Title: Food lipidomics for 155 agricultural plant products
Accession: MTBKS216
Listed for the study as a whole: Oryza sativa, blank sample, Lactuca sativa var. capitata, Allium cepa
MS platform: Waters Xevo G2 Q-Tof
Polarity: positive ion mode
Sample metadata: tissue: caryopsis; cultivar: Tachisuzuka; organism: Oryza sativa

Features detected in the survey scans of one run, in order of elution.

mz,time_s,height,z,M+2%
139.0770,2,1.2e3,-,-
225.1118,4,9.3e2,-,-
171.0641,4,7.2e2,-,-
139.0735,4,8.4e2,-,-
190.9507,4,6.0e2,-,-
246.1706,4,1.0e3,-,-
169.1221,4,7.6e2,-,-
241.1428,5,7.7e2,-,-
251.1277,5,7.6e2,-,-
281.2029,5,7.6e2,-,-
213.1444,6,7.6e2,-,-
171.1486,6,1.5e3,-,-
187.1302,6,8.4e2,-,-
318.1931,6,7.8e2,-,-
272.1494,6,6.7e2,-,-
181.0876,6,6.5e2,-,-
246.1652,6,8.1e2,-,-
279.1927,6,7.5e2,-,-
269.1380,7,8.8e2,-,-
182.1882,7,7.8e2,-,-
111.0804,7,7.2e2,-,-
229.1463,7,1.1e3,-,-
241.1451,7,6.7e2,-,-
255.1597,7,1.2e3,-,-
227.1964,7,7.5e2,-,-
267.1490,7,6.9e2,-,-
199.1733,7,6.6e2,-,-
211.0974,8,8.3e2,-,-
183.1327,8,1.4e3,-,-
201.1125,8,1.3e3,-,-
251.1637,8,7.3e2,-,-
274.1738,8,7.2e2,-,-
246.1627,9,9.7e2,-,-
276.1423,9,9.9e2,-,-
141.0936,9,8.4e2,-,-
134.1203,9,7.2e2,-,-
129.1032,9,7.0e2,-,-
213.1506,9,6.9e2,-,-
157.0883,9,9.3e2,-,-
143.0692,9,6.1e2,-,-
255.1999,9,7.1e2,-,-
225.1121,10,1.2e3,-,-
269.1764,10,1.1e3,-,-
243.1225,10,8.2e2,-,-
193.1244,10,6.9e2,-,-
223.1351,10,6.1e2,-,-
260.1449,10,1.2e3,1,-
262.1658,10,9.7e2,-,-
179.1078,10,7.4e2,-,-
193.1210,10,6.7e2,-,-
211.1353,11,1.7e3,-,-
188.9606,11,1.4e3,-,-
244.1563,11,7.9e2,-,-
221.1133,11,6.0e2,-,-
245.1387,11,9.3e2,-,-
195.1063,11,8.7e2,-,-
195.1368,11,7.7e2,-,-
241.1406,11,6.7e2,-,-
304.1735,11,6.5e2,-,-
274.1723,11,6.2e2,-,-
197.1152,11,8.3e2,-,-
304.1807,11,7.2e2,-,-
167.0708,11,6.4e2,-,-
239.1589,11,6.2e2,-,-
123.0810,12,1.6e3,-,-
201.1123,12,1.3e3,-,-
225.1071,12,8.4e2,-,-
217.1036,12,7.9e2,-,-
285.1692,12,6.3e2,-,-
255.1516,12,9.7e2,-,-
288.1789,12,9.7e2,-,-
260.1514,12,9.4e2,-,-
185.0757,12,7.6e2,-,-
141.0905,12,7.8e2,-,-
281.1719,12,6.4e2,-,-
225.1508,12,6.2e2,-,-
171.1514,13,1.4e3,-,-
244.1594,13,9.3e2,-,-
185.0836,13,1.0e3,-,-
187.0970,13,8.4e2,-,-
121.1016,13,6.5e2,-,-
170.1328,14,1.0e3,-,-
244.1557,14,8.2e2,-,-
239.0913,14,8.1e2,-,-
269.1738,15,1.3e3,-,-
293.1721,15,1.1e3,-,-
243.1229,15,1.1e3,-,-
265.1062,15,1.1e3,-,-
229.1103,15,1.0e3,-,-
241.1446,15,1.0e3,-,-
250.1811,15,9.8e2,-,-
323.1403,15,7.8e2,-,-
255.1954,15,7.7e2,-,-
193.1216,15,7.2e2,-,-
325.1124,15,6.1e2,-,-
269.2479,15,1.7e3,1,-
123.0812,15,1.4e3,-,-
274.1670,15,1.3e3,-,-
227.2000,15,1.1e3,-,-
246.1706,15,1.1e3,-,-
225.1499,15,1.1e3,-,-
237.1479,15,1.1e3,-,-
360.1510,15,1.1e3,-,-
288.1803,15,1.1e3,-,-
104.1083,15,9.5e2,-,-
271.1540,15,8.9e2,-,-
323.1476,15,8.8e2,-,-
223.1333,15,8.7e2,-,-
181.1225,15,8.2e2,-,-
199.1710,15,7.6e2,-,-
241.1838,15,7.5e2,-,-
111.0805,15,7.2e2,-,-
165.0945,15,7.0e2,-,-
223.0970,15,6.9e2,-,-
281.1387,15,6.8e2,-,-
271.1903,15,6.5e2,-,-
205.0868,16,1.8e3,1,-
119.0877,16,1.8e3,-,-
311.1443,16,1.6e3,-,-
253.1412,16,1.5e3,-,-
140.0691,16,1.4e3,-,-
185.1192,16,1.4e3,-,-
170.0817,16,1.4e3,-,-
267.1571,16,1.4e3,-,-
213.1479,16,1.3e3,-,-
293.1318,16,1.2e3,-,-
265.1421,16,1.1e3,-,-
158.0461,16,1.1e3,-,-
132.1012,16,1.0e3,-,-
241.0970,16,7.5e2,-,-
302.1958,16,6.7e2,-,-
249.1095,16,6.6e2,-,-
371.1851,16,6.2e2,-,-
197.1517,16,6.2e2,-,-
228.1320,16,6.2e2,-,-
302.1411,16,6.1e2,-,-
107.0706,16,1.3e3,-,-
269.1397,16,1.2e3,-,-
251.1312,16,1.1e3,-,-
283.1555,16,1.1e3,-,-
260.1474,16,1.0e3,-,-
251.1632,16,9.7e2,-,-
349.2051,16,9.6e2,-,-
187.0966,16,9.4e2,-,-
134.1182,16,7.8e2,-,-
246.1367,16,7.4e2,-,-
221.1196,16,6.1e2,-,-
885.2398,17,1.8e3,-,-
117.0913,17,1.5e3,-,-
171.1037,17,1.2e3,-,-
344.2245,17,8.1e2,-,-
241.1073,17,6.8e2,-,-
245.1321,17,6.3e2,-,-
170.1292,18,1.5e3,-,-
297.1381,18,6.6e2,-,-
114.0911,18,6.2e2,-,-
167.1064,18,1.3e3,-,-
195.1016,18,9.7e2,-,-
229.1058,18,8.0e2,-,-
181.0877,18,6.8e2,-,-
251.1840,19,1.4e3,-,-
167.1082,19,1.4e3,-,-
209.1176,19,1.2e3,-,-
215.1325,19,7.5e2,-,-
298.0929,19,7.3e2,-,-
230.1409,19,7.0e2,-,-
207.1387,19,7.0e2,-,-
235.1389,19,6.8e2,-,-
225.1478,19,1.0e3,-,-
298.0965,19,8.7e2,-,-
173.1176,19,7.7e2,-,-
227.0923,19,7.3e2,-,-
137.0976,20,1.0e3,-,-
325.1563,20,9.9e2,-,-
223.1337,20,9.4e2,-,-
274.1646,20,9.4e2,-,-
246.1682,20,7.8e2,-,-
215.1651,20,6.6e2,-,-
207.1576,20,1.8e3,-,-
229.1463,20,1.7e3,-,-
199.0973,20,8.5e2,-,-
227.1660,20,8.4e2,-,-
172.1324,20,6.9e2,-,-
281.1718,20,6.2e2,-,-
269.1765,21,1.0e3,-,-
880.2923,21,9.2e2,-,-
151.1131,21,7.6e2,-,-
133.1019,21,7.2e2,-,-
193.1249,21,7.0e2,-,-
203.1270,21,6.2e2,-,-
153.0922,21,1.2e3,-,-
255.1611,21,1.0e3,-,-
200.1674,21,8.1e2,-,-
209.1574,21,7.2e2,-,-
253.1792,22,9.4e2,-,-
227.1970,22,8.8e2,-,-
127.0755,22,8.0e2,-,-
195.1050,22,6.7e2,-,-
211.0968,22,1.1e3,-,-
169.1224,22,9.1e2,-,-
265.2003,22,6.2e2,-,-
139.1132,22,9.2e2,-,-
227.1616,22,7.1e2,-,-
187.0976,22,6.1e2,-,-
246.1745,23,9.4e2,-,-
113.0625,23,8.6e2,-,-
289.1886,23,7.9e2,-,-
269.2496,23,7.2e2,-,-
229.1097,23,7.2e2,-,-
146.9799,23,1.7e3,-,-
260.1504,23,1.2e3,-,-
209.1219,23,8.9e2,-,-
225.1525,23,8.6e2,-,-
245.1390,23,6.9e2,-,-
244.1917,23,1.8e3,-,-
267.1631,23,1.0e3,-,-
173.1192,23,8.7e2,-,-
215.1275,23,5.9e2,-,-
195.1359,23,1.5e3,-,-
141.0922,23,1.1e3,-,-
149.9336,24,1.8e3,-,-
255.1640,24,1.3e3,-,-
193.1447,24,1.1e3,-,-
197.1537,24,9.1e2,-,-
115.0751,24,8.5e2,-,-
212.1377,24,7.9e2,-,-
125.0981,24,7.4e2,-,-
225.1074,24,6.8e2,-,-
197.1165,24,1.1e3,-,-
271.1560,24,9.4e2,-,-
195.1224,24,8.7e2,-,-
302.1944,24,7.0e2,-,-
285.1682,24,6.9e2,-,-
227.1858,24,5.9e2,-,-
291.1917,24,1.1e3,-,-
288.1825,24,8.6e2,-,-
209.1169,24,1.1e3,-,-
127.0722,24,7.7e2,-,-
146.9812,25,1.8e3,-,-
187.0938,25,9.2e2,-,-
311.1804,25,7.6e2,-,-
255.1209,25,6.7e2,-,-
214.1825,25,7.7e2,-,-
348.2744,25,1.4e3,-,-
391.2827,25,1.2e3,1,-
353.2260,25,1.1e3,-,-
129.1001,25,8.7e2,-,-
205.0873,25,1.3e3,-,-
269.2526,25,8.7e2,-,-
230.1484,25,7.8e2,-,-
271.1563,26,7.5e2,-,-
213.1121,27,1.9e3,-,-
229.1418,27,1.5e3,-,-
211.1700,27,1.5e3,-,-
213.1497,27,1.2e3,-,-
244.1516,27,1.1e3,-,-
296.2272,27,8.8e2,-,-
295.2330,27,8.5e2,-,-
187.1294,27,8.2e2,-,-
272.1516,27,6.8e2,-,-
209.1543,27,6.2e2,-,-
260.1499,27,1.3e3,-,-
246.1707,27,1.2e3,-,-
193.1580,27,1.1e3,-,-
111.0808,27,8.3e2,-,-
227.2030,27,6.6e2,-,-
127.0764,28,8.1e2,-,-
302.1988,28,6.3e2,-,-
223.0984,28,7.5e2,-,-
266.1518,28,6.5e2,-,-
171.0656,28,6.4e2,-,-
147.9278,29,1.6e3,-,-
251.1868,29,8.2e2,-,-
271.1509,29,7.7e2,-,-
256.1596,29,6.3e2,-,-
123.1173,29,6.1e2,-,-
129.0910,29,8.5e2,-,-
272.1851,29,6.9e2,-,-
251.1276,29,6.2e2,-,-
331.1941,29,6.0e2,-,-
333.2071,30,1.8e3,-,-
213.1577,30,1.2e3,-,-
239.1642,30,9.5e2,-,-
295.2273,30,7.1e2,-,-
244.1562,30,1.3e3,-,-
253.1438,30,1.0e3,-,-
170.1251,30,1.0e3,-,-
193.1220,30,8.6e2,-,-
139.0771,30,7.8e2,-,-
187.1024,30,6.6e2,-,-
265.1398,30,6.0e2,-,-
291.1980,31,1.5e3,-,-
267.1539,31,9.2e2,-,-
237.1466,31,7.4e2,-,-
220.1516,31,6.2e2,-,-
223.1331,31,6.2e2,-,-
239.1201,31,6.0e2,-,-
193.1590,31,8.2e2,-,-
275.1978,32,1.0e3,-,-
246.1756,32,1.0e3,-,-
293.2087,32,6.8e2,-,-
181.1273,32,6.2e2,-,-
185.0771,32,9.1e2,-,-
201.1082,32,9.1e2,-,-
289.1786,32,8.5e2,-,-
258.1761,32,6.8e2,-,-
173.1145,32,6.0e2,-,-
213.1132,33,1.5e3,-,-
260.1438,33,1.4e3,-,-
213.1482,33,1.3e3,-,-
213.1834,33,6.8e2,-,-
269.2499,33,6.9e2,-,-
188.9586,33,1.7e3,-,-
288.1774,33,1.3e3,-,-
255.1580,34,1.6e3,-,-
204.1347,34,6.7e2,-,-
151.0945,34,6.2e2,-,-
274.1678,34,1.1e3,-,-
246.1708,34,9.8e2,-,-
170.1332,34,9.6e2,-,-
251.1877,34,8.5e2,-,-
237.1512,34,8.5e2,-,-
269.1360,34,1.4e3,-,-
239.1355,34,1.0e3,-,-
255.1967,34,8.4e2,-,-
293.2149,34,7.6e2,-,-
187.1042,34,6.0e2,-,-
249.2070,34,1.8e3,-,-
181.0838,34,6.8e2,-,-
214.1206,34,6.1e2,-,-
171.1526,35,1.0e3,-,-
309.2031,35,9.2e2,-,-
237.1458,35,7.3e2,-,-
223.1303,35,7.2e2,-,-
195.1367,35,1.6e3,-,-
225.1089,35,1.2e3,-,-
113.0603,35,8.9e2,-,-
271.1531,35,8.0e2,-,-
303.1965,35,6.9e2,-,-
244.1540,35,1.1e3,-,-
237.1855,35,8.0e2,-,-
215.1624,35,7.1e2,-,-
331.1868,36,1.7e3,-,-
249.2097,36,1.4e3,-,-
205.0688,36,8.0e2,-,-
190.9581,36,1.4e3,-,-
269.1759,36,8.7e2,-,-
225.1503,36,8.2e2,-,-
353.2252,36,7.5e2,-,-
163.1284,36,7.2e2,-,-
221.1217,36,6.0e2,-,-
119.0904,36,9.7e2,-,-
195.1410,36,8.4e2,-,-
199.0992,36,7.4e2,-,-
199.1323,36,1.3e3,-,-
285.1620,36,8.6e2,-,-
269.2469,36,8.6e2,-,-
253.1447,36,7.3e2,-,-
267.1587,37,1.2e3,-,-
213.1162,37,1.2e3,-,-
283.1580,37,6.0e2,-,-
195.1273,37,9.8e2,-,-
223.1321,37,7.5e2,-,-
275.2023,37,1.7e3,-,-
267.1998,37,7.8e2,-,-
267.1237,37,7.1e2,-,-
157.0872,38,1.3e3,-,-
274.1645,38,9.0e2,-,-
299.1988,38,8.5e2,-,-
185.0792,38,7.2e2,-,-
303.2000,38,6.7e2,-,-
197.1531,38,6.3e2,-,-
185.1159,38,1.1e3,-,-
243.1205,38,7.3e2,-,-
334.2441,38,7.2e2,-,-
225.1134,38,9.1e2,-,-
269.1334,38,8.0e2,-,-
234.1310,38,6.9e2,-,-
137.0979,38,6.7e2,-,-
187.0967,38,6.5e2,-,-
188.9553,38,1.8e3,-,-
149.9315,38,1.7e3,-,-
335.2196,38,1.4e3,-,-
151.1109,38,1.1e3,-,-
197.1191,38,9.6e2,-,-
244.1557,38,8.7e2,-,-
246.1352,38,6.3e2,-,-
334.2333,39,9.3e2,-,-
332.1967,39,7.3e2,-,-
251.1868,39,6.9e2,-,-
213.1117,39,1.3e3,-,-
185.1200,39,1.2e3,-,-
253.1404,39,1.0e3,-,-
193.1235,39,8.5e2,-,-
273.1663,39,6.8e2,-,-
251.1262,39,6.1e2,-,-
320.2241,40,1.0e3,-,-
283.1586,40,9.1e2,-,-
293.2134,40,9.1e2,-,-
333.2021,40,8.0e2,-,-
